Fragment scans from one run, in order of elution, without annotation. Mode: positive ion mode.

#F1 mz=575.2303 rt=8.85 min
573.3973: 100,
573.4254: 69,
572.0571: 45,
123.8552: 44,
129.9894: 40,
243.9452: 38,
158.9638: 37,
387.1834: 37,
487.3424: 37,
573.4103: 35

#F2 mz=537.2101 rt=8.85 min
197.9684: 100,
123.1032: 66,
182.1430: 66,
535.4774: 63,
213.1202: 62,
398.2106: 59,
535.3455: 59,
475.2957: 58,
471.2430: 57,
265.9694: 56

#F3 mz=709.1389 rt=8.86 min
371.1714: 100,
693.3621: 92,
243.9394: 90,
574.2499: 89,
707.4542: 89,
695.3446: 87,
687.9877: 79,
707.5000: 72,
147.1160: 70,
288.9424: 69

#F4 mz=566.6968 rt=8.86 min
563.3676: 100,
226.9520: 93,
158.9678: 69,
563.2005: 62,
122.0963: 47,
265.1363: 41,
133.0871: 39,
539.3510: 39,
564.6279: 39,
452.3074: 38

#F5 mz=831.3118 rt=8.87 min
607.3478: 100,
533.2854: 72,
720.4745: 60,
267.0941: 58,
773.6166: 53,
611.2264: 51,
221.0909: 50,
243.2094: 49,
663.4099: 48,
106.0529: 47

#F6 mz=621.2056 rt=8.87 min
340.3607: 100,
242.9612: 97,
240.2049: 78,
551.4075: 73,
238.8804: 69,
465.4293: 66,
170.0800: 65,
265.9781: 61,
371.0026: 61,
158.9766: 60

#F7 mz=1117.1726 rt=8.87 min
471.1053: 100,
473.1031: 81,
172.1136: 50,
472.1102: 41,
226.9529: 25,
116.0537: 10,
128.1523: 10,
286.0377: 9,
474.1162: 9,
417.4869: 9

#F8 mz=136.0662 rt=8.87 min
106.0654: 100,
107.0722: 65,
120.0793: 63,
121.0924: 58,
123.0703: 48,
122.0854: 41,
123.0880: 41

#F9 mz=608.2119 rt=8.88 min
565.2631: 100,
299.0160: 63,
317.0544: 50,
334.0853: 50,
301.0224: 49,
335.0654: 46,
341.3142: 42,
255.2251: 40,
605.4172: 38,
129.9845: 37

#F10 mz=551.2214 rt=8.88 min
525.1638: 100,
481.2623: 97,
494.9657: 89,
299.3499: 88,
362.2308: 88,
438.1513: 86,
291.2309: 82,
311.2917: 79,
330.9045: 79,
369.2012: 79

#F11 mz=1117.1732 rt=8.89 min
471.1030: 100,
473.1030: 58,
172.1182: 35,
472.1037: 26,
173.1161: 11,
286.0367: 10,
288.0365: 10,
128.1431: 9,
116.0533: 9,
474.1097: 9

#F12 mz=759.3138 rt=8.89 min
757.5397: 100,
714.3845: 55,
647.4297: 31,
648.4472: 27,
710.9694: 27,
581.2398: 23,
355.1745: 23,
226.9511: 22,
535.3160: 22,
754.9106: 22

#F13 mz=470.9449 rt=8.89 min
172.1188: 100,
129.9890: 45,
469.3503: 40,
173.1086: 29,
116.0577: 27,
128.1399: 24,
288.0300: 21,
468.3757: 21,
286.0372: 21,
134.9998: 20

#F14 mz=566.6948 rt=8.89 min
226.9506: 100,
158.9635: 98,
563.3802: 77,
564.3869: 63,
282.2730: 47,
158.9849: 45,
335.0775: 41,
563.4442: 41,
564.5881: 40,
297.2702: 39

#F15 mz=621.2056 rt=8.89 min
619.4151: 100,
551.3994: 71,
340.3625: 61,
226.9536: 54,
171.8576: 52,
588.8314: 52,
243.9388: 49,
271.1495: 48,
113.8890: 47,
455.8148: 46

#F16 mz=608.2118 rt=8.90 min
283.2632: 100,
565.2689: 84,
335.0676: 80,
336.0793: 54,
237.1046: 53,
317.0519: 52,
605.4279: 49,
576.3962: 46,
564.2752: 41,
135.0111: 37

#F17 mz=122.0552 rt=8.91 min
106.0652: 100,
107.0708: 51,
103.9623: 21,
108.0751: 18,
109.1183: 16,
106.8454: 6,
99.8996: 5

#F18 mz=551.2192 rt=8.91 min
299.3500: 100,
497.2741: 95,
298.3546: 90,
255.2262: 64,
549.3644: 60,
158.9681: 59,
128.9613: 58,
315.9858: 57,
298.2930: 55,
397.1670: 55

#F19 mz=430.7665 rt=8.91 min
158.9626: 100,
311.2906: 63,
226.9500: 51,
163.1490: 34,
173.0804: 34,
295.0706: 34,
244.0759: 30,
159.9692: 28,
312.2853: 26,
385.1889: 25

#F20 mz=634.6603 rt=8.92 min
226.9505: 100,
158.9636: 91,
241.1773: 37,
631.4058: 37,
563.3888: 35,
598.3854: 35,
243.9609: 34,
481.9971: 32,
632.5420: 30,
295.0945: 29

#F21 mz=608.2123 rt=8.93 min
317.0490: 100,
319.0442: 72,
300.0384: 71,
335.0583: 66,
299.0220: 62,
336.0855: 56,
335.0848: 53,
605.4233: 53,
566.2749: 50,
596.6313: 47

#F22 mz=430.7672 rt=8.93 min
311.2893: 100,
158.9628: 84,
291.9745: 35,
226.9555: 35,
404.2867: 32,
150.9767: 26,
184.8932: 18,
313.7515: 12,
204.1587: 4,
287.1822: 4

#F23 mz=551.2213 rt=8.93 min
299.3534: 100,
298.3458: 75,
529.6648: 62,
313.1760: 59,
489.9914: 45,
369.2086: 44,
511.4068: 41,
122.1006: 40,
315.3600: 40,
325.7113: 39

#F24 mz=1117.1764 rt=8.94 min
471.1052: 100,
473.1005: 89,
172.1151: 57,
472.1035: 22,
173.1148: 16,
474.1079: 14,
475.0918: 12,
116.0543: 11,
288.0339: 8,
226.9462: 8

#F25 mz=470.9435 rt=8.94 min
172.1143: 100,
116.0525: 58,
469.3665: 36,
469.2961: 29,
130.9876: 26,
129.9909: 25,
204.1204: 22,
320.9975: 22,
170.9661: 21,
257.9745: 21

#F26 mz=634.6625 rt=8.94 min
158.9648: 100,
226.9515: 87,
632.5521: 34,
587.8018: 30,
631.4714: 26,
631.4282: 26,
385.3180: 25,
632.4315: 25,
227.0040: 24,
227.9616: 23

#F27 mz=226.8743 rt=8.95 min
210.1192: 100,
209.1075: 72,
180.0786: 62,
187.1386: 53,
198.1236: 53,
210.1418: 50,
105.0696: 49,
195.0870: 49,
144.0856: 46,
172.1005: 42

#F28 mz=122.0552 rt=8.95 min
107.0731: 100,
106.0659: 52,
108.0733: 15,
108.9295: 11

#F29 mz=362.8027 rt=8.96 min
158.9650: 100,
226.9580: 38,
332.4089: 36,
291.1564: 32,
268.2995: 30,
165.1154: 25,
162.9894: 23,
183.0904: 19,
246.9082: 9

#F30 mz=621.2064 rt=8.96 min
333.0713: 100,
299.0268: 96,
315.0580: 92,
523.2348: 86,
521.2195: 77,
334.0697: 65,
317.0580: 59,
335.0707: 49,
522.2248: 49,
619.4262: 49

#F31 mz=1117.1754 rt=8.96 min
471.1037: 100,
473.1028: 57,
172.1173: 27,
286.0359: 17,
474.1029: 17,
472.1056: 15,
116.0533: 14,
226.9505: 10,
430.9167: 8,
447.9123: 7

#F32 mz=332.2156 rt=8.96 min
240.2693: 100,
291.1292: 44,
204.1750: 36,
132.0630: 34,
244.2695: 34,
330.3112: 34,
315.1983: 32,
328.8407: 30,
275.1364: 29,
318.1273: 29

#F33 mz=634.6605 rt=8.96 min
226.9552: 100,
311.2837: 69,
158.9629: 63,
474.3191: 41,
327.1466: 35,
298.0637: 33,
250.0674: 31,
283.2636: 31,
164.9211: 31,
240.9587: 31

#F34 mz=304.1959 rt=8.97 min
212.2372: 100,
273.1292: 45,
163.0299: 40,
213.2433: 34,
172.0899: 31,
288.1211: 31,
286.1347: 27,
249.1396: 24,
106.0612: 21,
115.8385: 6

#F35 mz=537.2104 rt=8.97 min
428.1109: 100,
534.3406: 93,
444.3385: 90,
158.9705: 81,
359.1538: 81,
202.9310: 79,
270.2456: 76,
370.2137: 76,
535.2963: 76,
226.9534: 74

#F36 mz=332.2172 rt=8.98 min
240.2688: 100,
275.0865: 46,
301.1742: 42,
122.0942: 36,
242.2763: 36,
117.0692: 35,
319.2105: 35,
220.8219: 33,
241.2705: 32,
186.0075: 30

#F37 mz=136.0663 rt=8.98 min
121.0880: 100,
120.0816: 53,
106.0612: 33,
121.9162: 33,
105.9895: 30,
107.0711: 30,
107.0947: 26,
105.0674: 23,
134.0971: 22,
117.0584: 6

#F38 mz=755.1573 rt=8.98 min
711.3803: 100,
712.3814: 56,
710.3832: 27,
695.3493: 23,
713.3856: 15,
696.3520: 11,
694.3531: 8

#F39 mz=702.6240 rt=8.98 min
226.9495: 100,
401.2039: 27,
699.4758: 24,
227.9537: 23,
676.4531: 21,
158.9609: 21,
281.2339: 17,
312.2966: 16,
359.2708: 15,
404.1273: 15

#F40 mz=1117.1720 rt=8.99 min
471.1044: 100,
172.1156: 50,
473.1005: 36,
472.1049: 33,
116.0533: 13,
226.9542: 10,
268.0242: 10,
475.0970: 9,
286.0350: 8,
474.0986: 7

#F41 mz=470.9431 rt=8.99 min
172.1162: 100,
149.9906: 38,
116.0534: 36,
239.0498: 35,
440.2575: 35,
129.9966: 35,
173.1218: 29,
208.0837: 26,
117.0519: 25,
135.0044: 25

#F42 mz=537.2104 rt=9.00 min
369.2050: 100,
302.2140: 89,
215.0977: 83,
158.9618: 80,
336.0536: 80,
184.8823: 73,
469.3652: 73,
517.4011: 72,
370.2125: 67,
440.2398: 67

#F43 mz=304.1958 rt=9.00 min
212.2367: 100,
213.2410: 29,
210.2189: 19,
172.9364: 15,
198.2150: 13,
284.3291: 13,
173.1040: 11,
178.0406: 11,
287.1622: 11,
164.0893: 9

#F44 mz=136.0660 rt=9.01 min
120.0823: 100,
106.0636: 93,
121.0895: 61,
107.0718: 51

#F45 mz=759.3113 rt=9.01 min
647.4459: 100,
226.9545: 88,
218.9128: 83,
216.9190: 78,
714.3683: 60,
694.9526: 56,
173.0830: 51,
106.9483: 50,
539.4103: 48,
756.5336: 48

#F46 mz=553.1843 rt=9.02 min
550.6315: 100,
551.6339: 40,
283.2605: 39,
313.1915: 36,
299.3502: 31,
390.2337: 28,
551.3643: 26,
214.9671: 24,
382.4218: 23,
236.9101: 22

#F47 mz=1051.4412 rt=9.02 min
537.3944: 100,
538.3992: 36,
539.3943: 15,
226.9538: 5,
369.2018: 5

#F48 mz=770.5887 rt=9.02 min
158.9664: 100,
226.9491: 96,
538.3743: 33,
473.0717: 32,
767.5242: 26,
430.9162: 24,
311.3024: 24,
331.9700: 24,
341.2372: 24,
505.2518: 23

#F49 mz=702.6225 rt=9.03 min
226.9514: 100,
158.9636: 35,
362.9336: 19,
670.4882: 13,
171.0238: 13,
103.0798: 13,
685.4699: 13,
555.4962: 13,
175.0345: 12,
680.7570: 12

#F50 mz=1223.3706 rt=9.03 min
577.3347: 100,
579.3313: 56,
578.3373: 39,
709.3762: 28,
409.1485: 26,
580.3350: 21,
711.3759: 16,
710.3837: 13,
411.1456: 13,
226.9549: 12

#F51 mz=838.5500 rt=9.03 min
226.9504: 100,
362.9335: 78,
265.9671: 33,
158.9627: 28,
112.9987: 20,
371.1797: 19,
332.3436: 19,
666.3101: 18,
513.0118: 17,
430.9113: 17

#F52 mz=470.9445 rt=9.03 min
172.1143: 100,
468.3071: 65,
286.0408: 55,
116.0545: 52,
117.0585: 51,
134.0972: 50,
320.3213: 50,
407.2746: 50,
111.9644: 46,
173.1174: 43

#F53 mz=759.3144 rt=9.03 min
158.9632: 100,
714.3813: 94,
423.2126: 53,
380.8588: 52,
437.1773: 52,
297.9124: 51,
474.9373: 51,
755.5401: 51,
147.0728: 49,
301.2263: 49

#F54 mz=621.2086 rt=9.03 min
335.0722: 100,
242.9606: 82,
240.9602: 79,
333.0708: 78,
578.3306: 54,
411.1309: 53,
577.3584: 52,
579.3251: 50,
619.4432: 50,
410.1608: 46

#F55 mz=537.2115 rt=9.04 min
369.2070: 100,
162.9512: 48,
399.3247: 42,
129.9876: 40,
468.9445: 40,
486.2593: 39,
199.1020: 39,
231.1102: 39,
496.2862: 39,
200.8667: 38

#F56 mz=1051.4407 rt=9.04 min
537.3944: 100,
538.3992: 36,
539.3944: 10

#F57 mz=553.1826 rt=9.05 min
550.6248: 100,
551.6320: 70,
551.3657: 52,
156.0667: 46,
509.1870: 43,
376.1964: 39,
384.1945: 38,
298.3512: 37,
491.9461: 36,
299.3362: 34

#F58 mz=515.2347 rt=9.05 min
143.0177: 100,
105.0042: 44,
107.9684: 29,
174.9318: 26,
111.1131: 23,
263.8646: 23,
161.0235: 22,
513.4080: 22,
158.9615: 21,
513.4260: 20

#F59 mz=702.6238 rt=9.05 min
226.9523: 100,
158.9631: 25,
227.9530: 13,
537.3753: 13,
346.2406: 12,
532.8405: 12,
367.0308: 11,
671.9317: 11,
700.5535: 11,
289.0984: 11

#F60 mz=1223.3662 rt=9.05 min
577.3354: 100,
579.3313: 70,
578.3360: 30,
709.3787: 22,
580.3333: 21,
409.1443: 20,
711.3799: 19,
240.9594: 17,
411.1424: 14,
710.3806: 10

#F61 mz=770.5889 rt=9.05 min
226.9519: 100,
362.9208: 43,
158.9641: 42,
108.0815: 27,
537.4046: 24,
384.0034: 17,
538.3908: 17,
452.7860: 17,
227.9561: 17,
320.8770: 16

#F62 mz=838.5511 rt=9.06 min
226.9516: 100,
158.9618: 35,
430.9074: 22,
362.9264: 20,
294.9417: 14,
571.0454: 11,
101.0669: 10,
432.9055: 10,
126.0223: 10,
363.9336: 10

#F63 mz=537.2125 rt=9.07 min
369.2057: 100,
370.2071: 54,
533.0640: 45,
169.9967: 44,
457.0249: 41,
259.2097: 41,
269.0227: 41,
277.8292: 40,
371.2164: 40,
413.3321: 40

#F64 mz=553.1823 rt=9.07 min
550.6320: 100,
551.6303: 78,
369.2021: 57,
551.3437: 56,
298.3444: 50,
239.1231: 47,
296.3299: 44,
300.3520: 44,
551.5422: 44,
283.2695: 41

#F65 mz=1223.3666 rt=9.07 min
577.3317: 100,
579.3315: 49,
709.3757: 27,
578.3376: 25,
711.3811: 15,
409.1441: 14,
710.3881: 14,
580.3340: 13,
411.1441: 10,
712.3793: 5

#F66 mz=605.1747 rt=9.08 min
537.3943: 100,
538.3961: 26,
539.4017: 19,
536.9539: 6,
603.4450: 6,
603.1092: 5,
603.4036: 5,
237.1145: 5,
443.3018: 4,
266.9603: 4

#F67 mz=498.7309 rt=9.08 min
158.9650: 100,
226.9497: 52,
208.0717: 26,
123.0812: 25,
255.2388: 19,
474.4500: 11

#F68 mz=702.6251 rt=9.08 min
158.9641: 100,
226.9519: 70,
184.9689: 25,
362.9301: 20,
227.9517: 18,
662.4449: 18,
497.2561: 17,
699.5035: 16,
369.1145: 15,
670.4447: 15

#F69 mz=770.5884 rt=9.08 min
226.9509: 100,
158.9658: 20,
362.9293: 17,
430.8899: 12,
684.9205: 12,
698.4880: 12,
537.3933: 11,
767.5161: 11,
283.2528: 11,
221.8844: 10

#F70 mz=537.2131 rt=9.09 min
369.2056: 100,
370.2094: 48,
371.2072: 34,
145.0117: 32,
356.4005: 29,
478.3285: 29,
336.2063: 28,
135.0201: 28,
487.2143: 27,
533.7941: 27

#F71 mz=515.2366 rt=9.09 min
143.0177: 100,
158.9632: 33,
105.0037: 28,
97.9200: 28,
163.0191: 28,
174.0161: 28,
106.9996: 27,
144.0250: 27,
106.8966: 27,
145.0061: 27

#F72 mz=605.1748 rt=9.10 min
537.3907: 100,
538.3927: 25,
539.4029: 13

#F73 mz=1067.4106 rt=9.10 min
553.3660: 100,
537.3945: 56,
554.3712: 53,
313.1793: 31,
551.4137: 29,
555.3719: 27,
538.3885: 25,
552.4098: 25,
539.4048: 16,
556.3680: 11

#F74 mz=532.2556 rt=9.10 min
143.0162: 100,
115.0220: 39,
145.0133: 24,
144.0347: 22,
357.1674: 21,
104.9915: 19,
336.7905: 19,
226.9538: 18,
161.0253: 17,
140.1393: 17

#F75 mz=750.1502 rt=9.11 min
709.3784: 100,
710.3820: 46,
711.3745: 41,
712.3796: 25,
693.3477: 17,
695.3497: 11,
694.3539: 8,
387.2136: 5,
696.3419: 4,
654.3178: 4

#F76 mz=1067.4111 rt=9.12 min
553.3698: 100,
554.3734: 47,
537.3951: 27,
555.3673: 20,
551.4089: 20,
552.4285: 15,
313.1793: 13,
553.2810: 6,
538.3987: 6,
430.9274: 5

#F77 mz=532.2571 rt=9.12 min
143.0164: 100,
115.0224: 35,
144.0256: 28,
162.0350: 17,
483.3616: 15,
145.0091: 13,
343.2540: 13,
97.0262: 12,
120.9969: 12,
119.0868: 12

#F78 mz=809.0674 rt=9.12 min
226.9512: 100,
537.3889: 47,
158.9659: 39,
538.4062: 20,
159.9673: 13,
228.9484: 11,
424.8344: 10,
269.0132: 10,
269.1274: 10,
599.8588: 10

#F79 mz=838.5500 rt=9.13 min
226.9501: 100,
158.9652: 53,
362.9233: 47,
294.9398: 41,
295.9534: 19,
217.1958: 17,
498.9045: 15,
737.6253: 15,
191.7814: 14,
430.9088: 14

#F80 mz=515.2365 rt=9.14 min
143.0173: 100,
115.0226: 60,
133.0318: 33,
144.0213: 31,
105.0007: 18,
119.0132: 17,
116.0314: 16,
145.0130: 15,
421.2534: 14,
419.8698: 14

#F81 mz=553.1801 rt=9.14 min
550.6288: 100,
298.3419: 44,
313.1791: 43,
551.6394: 35,
247.1958: 28,
324.1331: 26,
551.0672: 23,
551.3513: 22,
203.1779: 21,
226.9563: 21

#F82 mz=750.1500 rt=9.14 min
709.3768: 100,
711.3783: 64,
710.3848: 54,
693.3506: 27,
712.3833: 24,
695.3524: 13,
694.3547: 11,
653.2971: 7,
653.3266: 4

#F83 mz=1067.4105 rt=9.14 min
553.3685: 100,
554.3713: 45,
555.3702: 15,
551.4085: 13,
537.3931: 11,
313.1789: 9,
556.3766: 6,
538.3994: 5,
500.4760: 4

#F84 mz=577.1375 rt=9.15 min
240.9601: 100,
242.9540: 79,
409.1502: 44,
222.9444: 36,
410.1457: 33,
168.9365: 32,
231.7702: 25,
143.0124: 22,
188.9490: 21,
575.3976: 21

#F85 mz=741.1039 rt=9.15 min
158.9652: 100,
226.9507: 34,
537.3910: 34,
538.3784: 31,
265.9584: 25,
737.4841: 23,
181.0841: 23,
738.5079: 21,
200.9708: 21,
311.2882: 21

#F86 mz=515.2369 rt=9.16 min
143.0181: 100,
115.0208: 46,
144.0174: 23,
133.0310: 17,
104.9994: 12,
161.0229: 11,
145.0150: 11,
174.9473: 8,
391.1968: 8,
107.0122: 7

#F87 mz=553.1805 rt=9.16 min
550.6246: 100,
551.4079: 58,
135.0066: 51,
518.3258: 48,
528.3103: 48,
551.6263: 47,
298.3504: 44,
369.3560: 39,
527.9441: 38,
337.0838: 38

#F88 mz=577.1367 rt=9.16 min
240.9590: 100,
242.9566: 78,
222.9479: 67,
170.9332: 62,
409.1467: 58,
224.9399: 40,
411.1393: 39,
196.9424: 38,
575.4154: 32,
367.1866: 31

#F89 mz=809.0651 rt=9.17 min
226.9511: 100,
537.3961: 80,
158.9666: 67,
539.3964: 31,
538.3897: 25,
807.5517: 18,
264.9289: 17,
298.9025: 17,
297.0948: 17,
242.9581: 16

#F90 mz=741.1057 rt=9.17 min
158.9650: 100,
537.3949: 37,
230.0068: 30,
577.3924: 26,
230.1064: 23,
227.1212: 22,
737.4366: 22,
406.9004: 22,
226.9495: 21,
474.0650: 21

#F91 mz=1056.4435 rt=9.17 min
537.3952: 100,
538.3987: 97,
539.3968: 37,
540.3978: 10

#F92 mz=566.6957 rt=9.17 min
564.3815: 100,
226.9548: 85,
158.9651: 83,
543.3095: 50,
563.3875: 40,
366.9006: 38,
564.4150: 34,
542.6285: 33,
563.8666: 28,
176.9696: 27

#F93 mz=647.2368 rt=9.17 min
235.0522: 100,
291.1193: 88,
348.1859: 73,
347.1740: 72,
423.2045: 53,
227.1272: 41,
579.3323: 40,
441.2830: 39,
190.9969: 37,
292.1252: 37

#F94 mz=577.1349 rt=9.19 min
409.1418: 100,
242.9590: 79,
240.9596: 73,
168.9377: 49,
241.9682: 30,
196.9425: 29,
226.9547: 19,
557.3007: 19,
260.8952: 18,
412.1607: 18

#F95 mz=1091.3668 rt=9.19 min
577.3324: 100,
579.3324: 60,
409.1465: 41,
578.3336: 40,
240.9594: 32,
580.3342: 20,
411.1448: 17,
410.1519: 13,
581.3301: 11,
242.9581: 7

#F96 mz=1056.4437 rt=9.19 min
537.3954: 100,
538.3983: 93,
539.3962: 35,
540.3963: 11

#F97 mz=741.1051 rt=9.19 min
226.9526: 100,
158.9617: 87,
224.9788: 48,
538.3811: 44,
369.7733: 32,
471.0713: 32,
173.9380: 30,
316.2128: 30,
409.1439: 30,
227.1183: 29

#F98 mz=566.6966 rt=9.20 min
226.9537: 100,
267.2666: 54,
206.2103: 45,
564.3987: 40,
221.9264: 39,
227.2113: 39,
158.9644: 37,
354.3458: 37,
213.1236: 34,
499.2831: 32

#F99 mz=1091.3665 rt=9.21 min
577.3346: 100,
579.3314: 41,
578.3381: 24,
409.1480: 23,
240.9559: 16,
411.1440: 16,
580.3372: 12,
242.9565: 10,
410.1504: 9,
412.1460: 7

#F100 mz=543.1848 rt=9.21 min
540.3978: 100,
162.9368: 63,
541.3881: 58,
232.9970: 44,
222.9979: 39,
331.1100: 38,
206.9138: 37,
190.9694: 34,
249.0228: 34,
254.9310: 34

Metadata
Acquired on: maXis
Method: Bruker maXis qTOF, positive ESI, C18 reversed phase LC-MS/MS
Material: natural product library compound MLS000517276
Run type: standard
Data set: NIH Natural Products Library
